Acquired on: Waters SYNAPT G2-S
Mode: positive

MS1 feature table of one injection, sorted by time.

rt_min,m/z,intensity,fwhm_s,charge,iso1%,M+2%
8.51,194.1171,1.3e3,38,-,-,-
8.51,189.0174,1.2e3,26,-,-,-
8.51,744.2127,1.1e3,29,-,-,-
8.51,355.2351,9.9e2,21,-,-,-
8.51,227.2226,8.9e2,34,-,-,-
8.59,308.2168,5.6e3,30,-,-,-
8.59,523.0434,4.9e3,30,-,-,-
8.59,435.9797,3.8e3,29,-,-,-
8.59,451.9536,3.2e3,34,-,-,-
8.59,560.9957,2.3e3,26,-,-,-
8.59,813.0147,2.0e3,29,-,-,-
8.59,415.9926,1.9e3,21,-,-,-
8.59,428.2850,1.8e3,26,-,-,-
8.59,582.9737,1.4e3,21,-,-,-
8.59,551.1502,1.2e3,38,-,-,-
8.59,239.1129,1.1e3,24,-,-,-
8.59,604.9558,1.0e3,24,-,-,-
8.65,789.0421,6.1e3,30,-,-,-
8.65,148.0038,5.7e3,17,-,-,-
8.65,344.0308,5.5e3,17,-,-,-
8.65,784.2234,4.9e3,26,1,25,-
8.65,785.2184,4.4e3,47,-,-,-
8.65,421.1820,4.1e3,26,-,-,-
8.65,702.1465,4.0e3,17,-,-,-
8.65,817.0359,3.7e3,17,-,-,-
8.65,316.9815,3.5e3,47,-,-,-
8.65,294.9996,3.5e3,21,-,-,-
8.65,797.0519,3.3e3,21,-,-,-
8.65,469.0458,3.1e3,26,-,-,-
8.65,187.9568,2.3e3,47,-,-,-
8.65,405.2090,2.0e3,17,-,-,-
8.65,370.2512,1.4e3,51,-,-,-
8.73,258.1329,5.8e3,22,-,-,-
8.73,230.1383,4.9e3,22,-,-,-
8.73,348.0118,2.5e3,17,-,-,-
8.80,157.0969,5.9e3,26,-,-,-
8.80,823.1806,5.4e3,25,1,41,-
8.80,192.1227,3.7e3,14,-,-,-
8.80,633.0978,3.4e3,21,-,-,-
8.80,715.1737,3.3e3,26,-,-,-
8.80,825.1379,3.1e3,21,-,-,-
8.80,845.3462,2.1e3,21,-,-,-
8.80,757.2451,2.0e3,37,-,-,-
8.80,544.3356,1.7e3,42,-,-,-
8.80,524.3672,1.6e3,79,-,-,-
8.80,835.1907,1.6e3,63,-,-,-
8.80,571.8347,9.6e2,21,-,-,-
8.88,835.1785,5.6e3,21,1,44,-
8.88,241.0791,4.7e3,21,-,-,-
8.88,811.2678,4.3e3,42,1,48,-
8.88,201.0864,4.2e3,16,-,-,-
8.88,631.2281,3.9e3,30,1,31,-
8.88,291.0688,3.5e3,17,-,-,-
8.88,825.3080,3.5e3,30,-,-,-
8.88,746.1085,3.2e3,30,-,-,-
8.88,795.2910,3.1e3,17,-,-,-
8.88,803.2260,2.7e3,47,-,-,-
8.88,633.2650,2.6e3,21,-,-,-
8.88,687.1631,2.6e3,16,-,-,-
8.88,521.1751,2.5e3,30,-,-,-
8.88,116.0704,2.5e3,21,-,-,-
8.88,805.2572,2.4e3,89,-,-,-
8.88,565.2026,2.4e3,25,-,-,-
8.88,537.1513,2.3e3,38,-,-,-
8.88,126.0547,2.2e3,16,-,-,-
8.88,777.2859,2.1e3,26,-,-,-
8.88,825.2886,2.1e3,59,-,-,-
8.88,439.0991,2.0e3,21,-,-,-
8.88,606.2926,2.0e3,30,-,-,-
8.88,159.0275,2.0e3,17,-,-,-
8.88,695.2045,1.9e3,21,-,-,-
8.88,839.2597,1.6e3,85,-,-,-
8.88,837.2854,1.4e3,73,-,-,-
8.88,595.2125,1.4e3,25,-,-,-
8.88,582.2927,1.3e3,63,-,-,-
8.88,581.1391,1.2e3,54,-,-,-
8.88,647.2221,1.2e3,30,-,-,-
8.88,744.1830,1.1e3,35,-,-,-
8.88,685.2289,9.9e2,33,-,-,-
8.94,260.0529,6.0e3,12,-,-,-
8.94,162.0759,5.9e3,21,-,-,-
8.94,711.1799,5.3e3,38,1,44,-
8.94,703.1399,5.0e3,104,1,39,-
8.94,144.0653,4.6e3,26,-,-,-
8.94,529.1076,3.8e3,25,-,-,-
8.94,188.1390,3.7e3,17,-,-,-
8.94,518.3186,3.5e3,21,-,-,-
8.94,721.1489,3.4e3,38,1,41,-
8.94,793.2577,3.1e3,51,1,52,-
8.94,581.1747,3.1e3,38,-,-,-
8.94,691.1378,3.1e3,42,-,-,-
8.94,218.0419,2.7e3,12,-,-,-
8.94,671.1859,2.5e3,35,-,-,-
8.94,365.2758,2.5e3,25,-,-,-
8.94,558.2926,2.5e3,26,-,-,-
8.94,649.2364,2.4e3,46,1,48,-
8.94,593.1752,2.2e3,72,-,-,-
8.94,662.1187,2.0e3,51,-,-,-
8.94,560.3073,2.0e3,38,-,-,-
8.94,785.3119,1.9e3,55,-,-,-
8.94,562.3231,1.6e3,51,-,-,-
8.94,543.1237,1.5e3,93,-,-,-
8.94,817.2426,1.4e3,47,-,-,-
8.94,825.2514,1.4e3,35,-,-,-
8.94,735.1648,1.2e3,42,-,-,-
9.00,741.2875,5.5e3,21,1,42,-
9.00,610.1803,4.2e3,33,-,-,-
9.00,661.2154,2.9e3,59,-,-,-
9.00,638.1853,2.6e3,21,-,-,-
9.00,641.1976,2.4e3,68,-,-,-
9.00,835.2333,2.1e3,97,-,-,-
9.00,117.1023,1.7e3,33,-,-,-
9.00,575.2608,1.4e3,63,-,-,-
9.00,597.1682,1.4e3,17,-,-,-
9.00,499.0977,1.3e3,25,-,-,-
9.15,256.8944,2.9e3,12,-,-,-
9.15,365.1558,1.9e3,26,-,-,-
9.15,806.2590,1.2e3,25,-,-,-
9.15,497.2311,7.5e2,59,-,-,-
9.23,452.6982,5.0e3,17,-,-,-
9.23,160.9010,4.3e3,21,-,-,-
9.23,779.1472,3.6e3,21,-,-,-
9.23,705.1280,3.4e3,17,-,-,-
9.23,454.6959,2.5e3,30,-,-,-
9.23,396.7883,2.0e3,30,-,-,-
9.23,508.6634,2.0e3,14,-,-,-
9.29,370.7518,5.4e3,30,-,-,-
9.29,316.7842,3.6e3,30,-,-,-
9.29,468.7276,3.4e3,30,-,-,-
9.29,664.6822,3.2e3,16,-,-,-
9.29,512.1004,2.7e3,33,-,-,-
9.29,372.7500,2.6e3,30,-,-,-
9.29,222.8225,2.6e3,21,-,-,-
9.29,766.6483,2.1e3,21,-,-,-
9.29,241.0943,2.1e3,26,-,-,-
9.29,844.5211,1.8e3,50,-,-,-
9.29,702.4084,1.2e3,22,-,-,-
9.37,764.6555,5.8e3,21,-,-,-
9.37,746.6260,5.6e3,21,1,50,85
9.37,512.7370,5.2e3,25,-,-,-
9.37,566.7043,4.7e3,21,-,-,-
9.37,414.7602,4.6e3,30,-,-,-
9.37,332.8154,3.6e3,25,-,-,-
9.37,280.9003,2.9e3,16,-,-,-
9.37,780.6239,2.5e3,21,-,-,-
9.37,782.6247,2.3e3,21,-,-,-
9.37,666.6782,2.3e3,21,-,-,-
9.37,612.7100,2.1e3,16,-,-,-
9.37,454.8293,2.0e3,21,-,-,-
9.37,848.5982,2.0e3,21,-,-,-
9.37,750.6225,1.9e3,16,-,-,-
9.37,642.7109,1.6e3,16,-,-,-
9.37,552.8073,1.6e3,16,-,-,-
9.37,790.6922,1.5e3,21,-,-,-
9.37,506.8001,1.4e3,17,-,-,-
9.37,828.6299,1.3e3,21,-,-,-
9.37,843.6327,1.2e3,17,-,-,-
9.37,348.7831,1.2e3,21,-,-,-
9.37,818.5779,7.5e2,16,-,-,-
9.37,408.2066,7.2e2,30,-,-,-
9.43,844.6027,6.1e3,21,1,62,102
9.43,336.8894,6.0e3,17,-,-,-
9.43,192.9062,5.7e3,21,-,-,-
9.43,768.7278,5.6e3,17,-,-,-
9.43,670.7531,5.3e3,17,-,-,-
9.43,722.7208,5.3e3,21,-,-,-
9.43,488.8328,5.2e3,21,-,-,-
9.43,626.7442,5.1e3,21,-,-,-
9.43,825.6342,4.7e3,17,1,76,-
9.43,776.6456,4.2e3,21,1,79,39
9.43,724.7200,4.0e3,21,-,-,-
9.43,292.8804,3.9e3,21,-,-,-
9.43,316.9193,3.5e3,17,-,-,-
9.43,572.7770,3.4e3,17,-,-,-
9.43,299.9094,3.2e3,17,-,-,-
9.43,308.8482,2.9e3,21,-,-,-
9.43,757.6771,2.8e3,17,2,47,-
9.43,820.6995,2.8e3,21,-,-,-
9.43,474.8006,2.7e3,17,-,-,-
9.43,727.6583,2.7e3,21,-,-,-
9.43,584.8101,2.7e3,17,-,-,-
9.43,356.8536,2.7e3,21,-,-,-
9.43,376.8244,2.6e3,17,-,-,-
9.43,710.6876,2.5e3,21,-,-,-
9.43,796.6128,2.4e3,21,1,80,-
9.43,414.8944,2.3e3,17,-,-,-
9.43,757.1857,2.3e3,16,1,58,-
9.43,650.7827,1.9e3,21,-,-,-
9.43,788.6908,1.9e3,21,-,-,-
9.43,644.7098,1.5e3,21,-,-,-
9.43,112.8957,1.5e3,30,-,-,-
9.43,742.6862,1.4e3,17,-,-,-
9.43,546.7325,1.4e3,17,-,-,-
9.49,390.8570,2.9e3,21,-,-,-
9.49,212.8511,2.9e3,33,-,-,-
9.49,311.9093,2.4e3,26,-,-,-
9.49,628.7408,1.4e3,21,-,-,-
9.49,544.7354,1.0e3,21,-,-,-
9.58,165.9664,4.4e3,22,-,-,-
9.58,841.1481,2.3e3,25,-,-,-
9.58,757.1756,1.6e3,34,-,-,-
9.58,817.2411,1.5e3,30,-,-,-
9.58,747.1648,1.5e3,101,-,-,-
9.64,461.9612,6.0e3,17,-,-,-
9.64,241.9877,4.5e3,17,-,-,-
9.64,780.1474,2.5e3,50,-,-,-
9.64,548.1471,1.8e3,21,-,-,-
9.64,631.1132,1.4e3,50,-,-,-
9.64,707.1285,1.4e3,54,-,-,-
9.72,171.1488,5.9e3,17,-,-,-
9.72,825.2738,4.7e3,26,-,-,-
9.72,781.1477,4.1e3,52,1,44,-
9.72,671.0526,3.9e3,50,1,38,-
9.72,100.0756,3.8e3,17,-,-,-
9.72,283.0618,3.6e3,14,-,-,-
9.72,407.2031,3.5e3,26,-,-,-
9.72,705.1346,3.5e3,29,-,-,-
9.72,753.1285,2.9e3,26,1,41,-
9.72,788.1989,2.1e3,29,-,-,-
9.72,420.1325,1.7e3,29,-,-,-
9.72,483.2179,8.5e2,43,-,-,-
9.72,643.1742,8.2e2,33,-,-,-
9.78,381.2494,5.1e3,47,-,-,-
9.78,351.0679,4.7e3,17,-,-,-
9.78,555.1232,3.6e3,21,-,-,-
9.78,619.0936,3.5e3,21,-,-,-
9.78,409.2806,3.3e3,38,-,-,-
9.78,307.0425,3.2e3,21,-,-,-
9.78,701.4055,2.9e3,29,-,-,-
9.78,369.2479,2.7e3,17,-,-,-
9.78,182.0577,2.0e3,21,-,-,-
9.78,238.0765,1.8e3,24,-,-,-
9.78,843.2788,1.8e3,47,-,-,-
9.78,569.1622,1.7e3,29,-,-,-
9.78,565.1432,1.3e3,17,-,-,-
9.78,599.1489,1.2e3,80,-,-,-
9.78,829.2415,9.1e2,26,-,-,-
9.78,767.2915,8.7e2,26,-,-,-
9.86,453.1200,6.0e3,21,-,-,-
9.86,771.1728,1.1e3,17,-,-,-
9.92,171.0763,3.2e3,16,-,-,-
9.92,188.1023,3.0e3,12,-,-,-
9.92,202.0673,1.5e3,12,-,-,-
9.98,428.0347,5.8e3,29,-,-,-
10.07,392.1135,3.7e3,26,-,-,-
10.07,467.1654,1.5e3,50,-,-,-
10.07,305.0456,1.3e3,21,-,-,-
10.07,537.1609,1.1e3,17,-,-,-
10.07,655.0799,9.7e2,34,-,-,-
10.07,326.3766,7.1e2,24,-,-,-
10.13,144.1017,4.4e3,22,-,-,-
10.13,687.1983,2.5e3,72,1,69,-
10.13,241.1541,2.2e3,64,-,-,-
10.13,208.1692,1.9e3,59,-,-,-
10.13,321.1290,1.5e3,43,-,-,-
10.13,264.1058,1.5e3,17,-,-,-
10.13,178.1071,1.5e3,38,-,-,-
10.13,281.0495,1.3e3,71,-,-,-
10.13,665.1815,9.8e2,21,-,-,-
10.13,717.2496,7.6e2,26,-,-,-
10.13,451.1319,7.0e2,24,-,-,-
10.21,832.2360,5.7e3,66,-,-,-
10.21,833.2367,5.3e3,63,1,85,43
10.21,641.1971,5.1e3,21,1,32,-
10.21,207.0647,4.6e3,66,-,-,-
10.21,301.1428,4.5e3,33,-,-,-
10.21,262.1276,4.5e3,17,-,-,-
10.21,170.0920,4.2e3,17,-,-,-
10.21,156.0420,4.2e3,34,-,-,-
10.21,283.1213,4.2e3,21,-,-,-
10.21,188.1752,4.0e3,26,-,-,-
10.21,118.0864,3.8e3,17,-,-,-
10.21,190.1432,3.6e3,17,-,-,-
10.21,262.0914,3.4e3,17,-,-,-
10.21,612.1795,3.4e3,63,1,43,-
10.21,638.1818,2.8e3,42,-,-,-
10.21,298.1512,2.7e3,29,-,-,-
10.21,260.1959,2.7e3,43,-,-,-
10.21,230.2471,2.6e3,26,-,-,-
10.21,399.1057,2.3e3,71,-,-,-
10.21,575.2586,2.0e3,42,-,-,-
10.21,720.2613,1.9e3,55,1,45,-
10.21,280.0965,1.8e3,50,-,-,-
10.21,258.2786,1.7e3,47,-,-,-
10.21,481.1830,1.6e3,63,-,-,-
10.21,525.2078,1.5e3,52,-,-,-
10.21,163.0390,1.3e3,68,-,-,-
10.21,279.6854,1.3e3,33,-,-,-
10.21,457.2687,1.1e3,38,-,-,-
10.21,285.3335,1.0e3,38,-,-,-
10.21,755.3015,1.0e3,24,-,-,-
10.21,361.3644,9.0e2,42,-,-,-
10.21,458.4688,7.9e2,43,-,-,-
10.21,194.1530,6.8e2,24,-,-,-
10.27,493.1831,5.4e3,63,1,36,-
10.27,381.2492,4.1e3,38,1,26,-
10.27,813.1983,3.7e3,29,1,45,-
10.27,673.2241,2.9e3,50,1,44,-
10.27,555.1225,2.9e3,43,-,-,-
10.27,830.2309,2.8e3,30,1,31,-
10.27,767.3027,1.9e3,55,1,57,-
10.27,633.0954,1.8e3,52,-,-,-
10.27,581.1742,1.8e3,47,-,-,-
10.27,785.3215,1.5e3,29,-,-,-
10.27,593.2706,1.4e3,47,-,-,-
10.27,281.1018,1.0e3,38,-,-,-
10.27,109.1010,9.5e2,38,-,-,-
10.27,449.1574,8.7e2,26,-,-,-
10.35,841.2788,5.8e3,47,1,51,-
10.35,761.2084,5.5e3,54,-,-,-
10.35,811.2690,3.0e3,42,-,-,-
10.35,711.1790,2.9e3,42,1,38,-
10.35,691.1380,2.1e3,43,-,-,-
10.35,841.1538,2.1e3,30,-,-,-
10.35,593.1724,1.8e3,38,-,-,-
10.35,341.0162,1.1e3,42,-,-,-
10.41,773.2162,3.6e3,50,1,43,-
10.41,124.0867,3.6e3,42,-,-,-
10.41,743.2133,3.2e3,43,1,33,-
10.41,721.1475,2.7e3,52,-,-,-
10.41,527.2446,1.4e3,25,-,-,-
10.41,395.2027,1.4e3,17,-,-,-
10.48,229.1184,5.5e3,16,-,-,-
10.48,429.0830,5.1e3,12,-,-,-
10.48,186.1054,4.8e3,38,-,-,-
10.48,175.1185,4.3e3,26,-,-,-
10.48,405.1510,4.2e3,16,-,-,-
10.48,102.0550,3.1e3,33,-,-,-
10.48,234.0964,2.8e3,30,-,-,-
10.48,704.1418,2.5e3,30,-,-,-
10.48,369.2478,2.4e3,42,-,-,-
10.48,123.0552,2.4e3,16,-,-,-
10.48,308.2170,2.2e3,33,-,-,-
10.48,357.2477,2.0e3,30,-,-,-
10.48,130.0859,1.7e3,33,-,-,-
10.48,350.2262,1.7e3,38,-,-,-
10.48,248.1488,1.4e3,38,-,-,-
10.48,188.1391,1.2e3,21,-,-,-
10.56,333.0684,5.2e3,17,-,-,-
10.56,246.1802,3.6e3,35,-,-,-
10.56,246.0966,2.9e3,21,-,-,-
10.56,315.1292,2.1e3,17,-,-,-
10.56,762.2149,2.0e3,52,-,-,-
10.56,723.2723,1.4e3,33,-,-,-
10.56,581.1384,1.4e3,64,-,-,-
10.56,122.0710,1.3e3,43,-,-,-
10.62,250.0918,1.5e3,25,-,-,-
10.62,840.3952,1.4e3,59,-,-,-
10.62,536.1613,1.3e3,80,-,-,-
10.62,663.4495,9.2e2,21,-,-,-
10.70,366.0489,4.9e3,26,-,-,-
10.70,240.2315,4.2e3,30,-,-,-
10.70,310.1750,3.9e3,33,-,-,-
10.70,213.1228,3.6e3,47,-,-,-
10.70,591.1459,2.4e3,68,-,-,-
10.70,126.0546,2.0e3,47,-,-,-
10.70,116.0705,1.8e3,47,-,-,-
10.70,268.2632,1.7e3,43,-,-,-
10.76,216.0857,4.9e3,30,-,-,-
10.76,686.1978,4.5e3,63,-,-,-
10.76,230.0956,3.3e3,42,-,-,-
10.76,482.3061,3.2e3,22,-,-,-
10.76,180.0869,2.5e3,12,-,-,-
10.85,439.0989,5.5e3,12,-,-,-
10.85,830.2217,1.8e3,55,-,-,-
10.97,324.1278,5.6e3,26,-,-,-
10.97,145.0495,3.5e3,30,-,-,-
11.05,533.1004,5.3e3,16,-,-,-
11.05,365.7733,3.9e3,21,-,-,-
11.05,162.0758,3.6e3,33,-,-,-
11.05,321.0569,3.3e3,25,-,-,-
11.11,274.9094,6.1e3,17,-,-,-
11.11,200.0401,5.3e3,30,-,-,-
11.11,340.8799,4.7e3,17,-,-,-
11.11,365.2750,4.1e3,22,-,-,-
11.11,362.1034,3.7e3,33,-,-,-
11.11,831.1471,2.1e3,21,-,-,-
11.11,633.2620,1.9e3,42,-,-,-
11.20,823.1792,5.4e3,43,1,59,-
11.20,721.1829,4.2e3,30,1,41,-
11.20,757.2427,2.7e3,47,-,-,-
11.20,615.2527,2.1e3,52,-,-,-
11.20,769.2438,2.1e3,38,-,-,-
11.20,787.2564,2.0e3,17,-,-,-
11.20,839.3236,1.5e3,17,-,-,-
11.26,825.3039,4.3e3,38,1,66,-
11.26,841.2767,3.5e3,33,-,-,-
11.26,773.2130,2.2e3,38,-,-,-
11.26,840.1571,2.1e3,46,-,-,-
11.26,705.1738,1.9e3,33,-,-,-
11.26,695.2064,1.9e3,42,-,-,-
11.26,811.2689,1.4e3,25,-,-,-
11.34,495.1238,4.9e3,60,1,30,-
11.34,823.2694,3.9e3,33,1,65,-
11.34,470.1113,3.8e3,52,-,-,-
11.34,565.2016,2.3e3,51,-,-,-
11.34,687.1635,2.2e3,33,-,-,-
11.34,513.1339,2.1e3,63,-,-,-
11.34,711.1785,1.7e3,35,-,-,-
11.34,731.1915,1.6e3,38,-,-,-
